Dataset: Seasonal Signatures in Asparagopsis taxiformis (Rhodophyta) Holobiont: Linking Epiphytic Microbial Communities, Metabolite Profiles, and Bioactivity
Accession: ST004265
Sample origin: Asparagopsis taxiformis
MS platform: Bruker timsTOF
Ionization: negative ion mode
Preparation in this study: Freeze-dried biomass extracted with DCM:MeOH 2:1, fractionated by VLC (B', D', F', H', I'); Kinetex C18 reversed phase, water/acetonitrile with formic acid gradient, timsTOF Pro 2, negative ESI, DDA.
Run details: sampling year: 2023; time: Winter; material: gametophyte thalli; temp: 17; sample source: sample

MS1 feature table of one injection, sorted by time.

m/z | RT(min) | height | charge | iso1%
738.2215 | 11.09 | 1.5e3 | - | -
820.4967 | 11.09 | 1.5e3 | - | -
719.1991 | 11.09 | 1.5e3 | - | -
791.4033 | 11.09 | 1.4e3 | - | -
228.8336 | 11.09 | 1.2e3 | - | -
657.4595 | 11.12 | 2.7e3 | - | -
455.2727 | 11.12 | 2.7e3 | - | -
555.2680 | 11.12 | 2.6e3 | - | -
753.6074 | 11.12 | 2.6e3 | - | -
757.5266 | 11.12 | 2.3e3 | - | -
842.4798 | 11.12 | 2.1e3 | - | -
713.4278 | 11.12 | 2.0e3 | - | -
866.5028 | 11.12 | 1.9e3 | - | -
799.5568 | 11.12 | 1.9e3 | - | -
343.2682 | 11.12 | 1.8e3 | - | -
719.0086 | 11.12 | 1.7e3 | - | -
393.3746 | 11.12 | 1.6e3 | - | -
705.1014 | 11.12 | 1.6e3 | - | -
719.7133 | 11.12 | 1.5e3 | - | -
736.5309 | 11.12 | 1.5e3 | - | -
865.5266 | 11.12 | 1.4e3 | - | -
480.3074 | 11.12 | 1.3e3 | - | -
705.7582 | 11.12 | 1.2e3 | - | -
172.9108 | 11.15 | 3.2e3 | - | -
461.3631 | 11.15 | 2.9e3 | - | -
1022.4450 | 11.15 | 2.9e3 | 1 | 64
242.7905 | 11.15 | 2.7e3 | - | -
240.7930 | 11.15 | 2.3e3 | - | -
829.5692 | 11.15 | 2.1e3 | - | -
311.1179 | 11.15 | 2.0e3 | - | -
705.5253 | 11.15 | 1.7e3 | - | -
679.3964 | 11.15 | 1.7e3 | - | -
669.4535 | 11.15 | 1.6e3 | - | -
704.9112 | 11.15 | 1.6e3 | - | -
753.5485 | 11.15 | 1.4e3 | - | -
808.4210 | 11.15 | 1.2e3 | - | -
485.2718 | 11.17 | 3.4e3 | - | -
653.9607 | 11.19 | 2.9e3 | - | -
343.0204 | 11.19 | 2.2e3 | - | -
762.4185 | 11.19 | 1.6e3 | - | -
798.3938 | 11.19 | 1.5e3 | - | -
583.4742 | 11.19 | 1.2e3 | - | -
144.9651 | 11.21 | 2.0e3 | - | -
899.4761 | 11.21 | 1.5e3 | - | -
691.5186 | 11.21 | 1.2e3 | - | -
420.1540 | 11.23 | 1.5e3 | - | -
320.9989 | 11.27 | 3.3e3 | - | -
481.3328 | 11.28 | 3.0e3 | - | -
302.9881 | 11.28 | 2.4e3 | - | -
544.4504 | 11.28 | 2.2e3 | - | -
568.4956 | 11.28 | 1.5e3 | - | -
483.3485 | 11.30 | 3.1e3 | - | -
554.4800 | 11.30 | 2.5e3 | - | -
730.5769 | 11.30 | 1.4e3 | - | -
529.4638 | 11.33 | 2.0e3 | - | -
353.3431 | 11.35 | 3.3e3 | - | -
326.2706 | 11.37 | 1.8e3 | - | -
476.2765 | 11.39 | 2.4e3 | - | -
517.2903 | 11.39 | 1.6e3 | - | -
496.2824 | 11.41 | 2.4e3 | - | -
391.0213 | 11.41 | 2.1e3 | - | -
556.3047 | 11.43 | 1.5e3 | - | -
379.3585 | 11.45 | 1.9e3 | - | -
234.9209 | 11.59 | 2.3e3 | - | -
174.9542 | 11.61 | 2.2e3 | - | -
316.8899 | 11.63 | 2.8e3 | - | -
290.9040 | 11.63 | 1.8e3 | - | -
156.9435 | 11.65 | 1.5e3 | - | -
239.9122 | 11.67 | 3.2e3 | - | -
254.9276 | 11.67 | 1.6e3 | - | -
298.8792 | 11.69 | 2.5e3 | - | -
100.9680 | 11.69 | 2.5e3 | - | -
320.8812 | 11.69 | 2.1e3 | - | -
300.8755 | 11.69 | 1.5e3 | - | -
384.8370 | 11.69 | 1.3e3 | - | -
180.9410 | 11.70 | 3.3e3 | - | -
378.8527 | 11.70 | 3.1e3 | - | -
374.8608 | 11.70 | 2.2e3 | - | -
314.8942 | 11.70 | 2.1e3 | - | -
525.2108 | 11.70 | 1.9e3 | - | -
380.8478 | 11.70 | 1.6e3 | - | -
136.8920 | 11.70 | 1.5e3 | - | -
336.8508 | 11.70 | 1.4e3 | - | -
381.0138 | 11.70 | 1.3e3 | - | -
303.0374 | 11.70 | 1.1e3 | - | -
382.8415 | 11.72 | 1.4e3 | - | -
158.9389 | 11.74 | 1.9e3 | - | -
276.8752 | 11.75 | 2.7e3 | - | -
134.9734 | 11.77 | 2.4e3 | - | -
156.9554 | 11.77 | 2.0e3 | - | -
198.8949 | 11.79 | 1.5e3 | - | -
138.8754 | 11.79 | 1.3e3 | - | -
130.9521 | 11.81 | 1.2e3 | - | -
119.9471 | 11.82 | 2.4e3 | - | -
304.8588 | 11.82 | 1.4e3 | - | -
116.9726 | 11.84 | 2.1e3 | - | -
248.8958 | 11.86 | 2.3e3 | - | -
368.8371 | 11.86 | 1.4e3 | - | -
180.9267 | 11.88 | 2.4e3 | - | -
498.8208 | 11.88 | 1.5e3 | - | -
408.8295 | 11.88 | 1.3e3 | - | -
458.8284 | 11.92 | 2.5e3 | - | -
354.8605 | 11.92 | 2.1e3 | - | -
120.9488 | 11.94 | 2.2e3 | - | -
288.8889 | 11.94 | 1.7e3 | - | -
460.8250 | 11.94 | 1.1e3 | - | -
145.9711 | 11.96 | 1.8e3 | - | -
840.7011 | 12.02 | 2.8e3 | - | -
240.8707 | 12.04 | 1.5e3 | - | -
562.8013 | 12.07 | 2.4e3 | - | -
652.7903 | 12.07 | 2.1e3 | - | -
758.7544 | 12.07 | 1.6e3 | - | -
641.7798 | 12.09 | 2.3e3 | - | -
381.8748 | 12.09 | 2.2e3 | - | -
556.8008 | 12.09 | 2.0e3 | - | -
428.8569 | 12.11 | 2.3e3 | - | -
726.7499 | 12.11 | 2.1e3 | - | -
791.7422 | 12.11 | 1.9e3 | - | -
573.8104 | 12.11 | 1.8e3 | - | -
673.7680 | 12.13 | 2.8e3 | - | -
482.8726 | 12.13 | 2.2e3 | - | -
734.7368 | 12.13 | 1.9e3 | - | -
351.8917 | 12.13 | 1.7e3 | - | -
646.7879 | 12.13 | 1.7e3 | - | -
520.8289 | 12.13 | 1.5e3 | - | -
322.8929 | 12.13 | 1.5e3 | - | -
116.9603 | 12.13 | 1.4e3 | - | -
852.7179 | 12.13 | 1.3e3 | - | -
216.9346 | 12.13 | 1.3e3 | - | -
587.8007 | 12.15 | 3.2e3 | 1 | 50
738.7601 | 12.15 | 2.8e3 | - | -
474.8487 | 12.15 | 1.9e3 | - | -
654.7872 | 12.15 | 1.6e3 | - | -
362.8908 | 12.15 | 1.4e3 | - | -
946.6659 | 12.15 | 1.2e3 | - | -
453.8515 | 12.15 | 1.0e3 | - | -
930.6909 | 12.17 | 3.1e3 | - | -
746.7479 | 12.17 | 2.3e3 | - | -
693.7651 | 12.17 | 2.3e3 | - | -
576.8069 | 12.17 | 2.0e3 | - | -
679.7738 | 12.17 | 1.9e3 | - | -
534.8184 | 12.17 | 1.8e3 | - | -
331.8952 | 12.17 | 1.7e3 | - | -
184.9683 | 12.17 | 1.6e3 | - | -
593.8082 | 12.17 | 1.6e3 | - | -
416.9001 | 12.18 | 3.2e3 | - | -
246.9431 | 12.18 | 2.2e3 | - | -
401.3716 | 12.18 | 1.9e3 | - | -
361.8833 | 12.18 | 1.7e3 | - | -
596.7863 | 12.18 | 1.6e3 | - | -
414.8655 | 12.18 | 1.6e3 | - | -
176.8957 | 12.18 | 1.5e3 | - | -
630.7820 | 12.18 | 1.5e3 | - | -
118.9272 | 12.18 | 1.4e3 | - | -
523.8248 | 12.18 | 1.3e3 | - | -
715.7571 | 12.18 | 1.3e3 | - | -
613.3010 | 12.18 | 1.2e3 | - | -
620.7864 | 12.20 | 3.3e3 | - | -
540.8216 | 12.20 | 2.7e3 | - | -
373.8862 | 12.20 | 2.6e3 | - | -
368.8853 | 12.20 | 2.3e3 | - | -
637.7792 | 12.20 | 1.9e3 | - | -
732.7544 | 12.20 | 1.9e3 | - | -
662.7714 | 12.20 | 1.7e3 | - | -
779.7329 | 12.20 | 1.5e3 | - | -
609.7915 | 12.20 | 1.5e3 | - | -
768.7353 | 12.20 | 1.5e3 | - | -
522.8073 | 12.22 | 3.2e3 | - | -
310.9358 | 12.22 | 3.2e3 | - | -
628.7727 | 12.22 | 2.8e3 | - | -
567.8035 | 12.22 | 2.0e3 | - | -
743.7427 | 12.22 | 1.4e3 | - | -
368.3858 | 12.22 | 1.4e3 | - | -
771.7445 | 12.23 | 2.5e3 | - | -
470.8410 | 12.23 | 2.0e3 | - | -
690.7619 | 12.23 | 1.6e3 | - | -
648.7706 | 12.23 | 1.5e3 | - | -
526.8302 | 12.23 | 1.4e3 | - | -
608.7929 | 12.23 | 1.3e3 | - | -
160.9496 | 12.25 | 2.3e3 | - | -
694.7627 | 12.25 | 1.8e3 | - | -
629.7888 | 12.25 | 1.8e3 | - | -
314.9012 | 12.25 | 1.5e3 | - | -
668.7695 | 12.25 | 1.5e3 | - | -
348.3892 | 12.25 | 1.4e3 | - | -
634.7771 | 12.25 | 1.1e3 | - | -
626.7910 | 12.27 | 1.9e3 | - | -
458.9115 | 12.27 | 1.3e3 | - | -
114.9346 | 12.29 | 2.5e3 | - | -
555.8100 | 12.29 | 1.6e3 | - | -
348.8894 | 12.29 | 1.6e3 | - | -
295.9077 | 12.29 | 1.3e3 | - | -
602.7916 | 12.29 | 1.2e3 | - | -
340.9008 | 12.29 | 1.2e3 | - | -
682.7723 | 12.30 | 1.8e3 | - | -
204.9711 | 12.32 | 2.0e3 | - | -
441.8653 | 12.32 | 1.3e3 | - | -
166.9578 | 12.36 | 2.1e3 | - | -
328.8883 | 12.36 | 2.0e3 | - | -
244.8753 | 12.36 | 1.8e3 | - | -
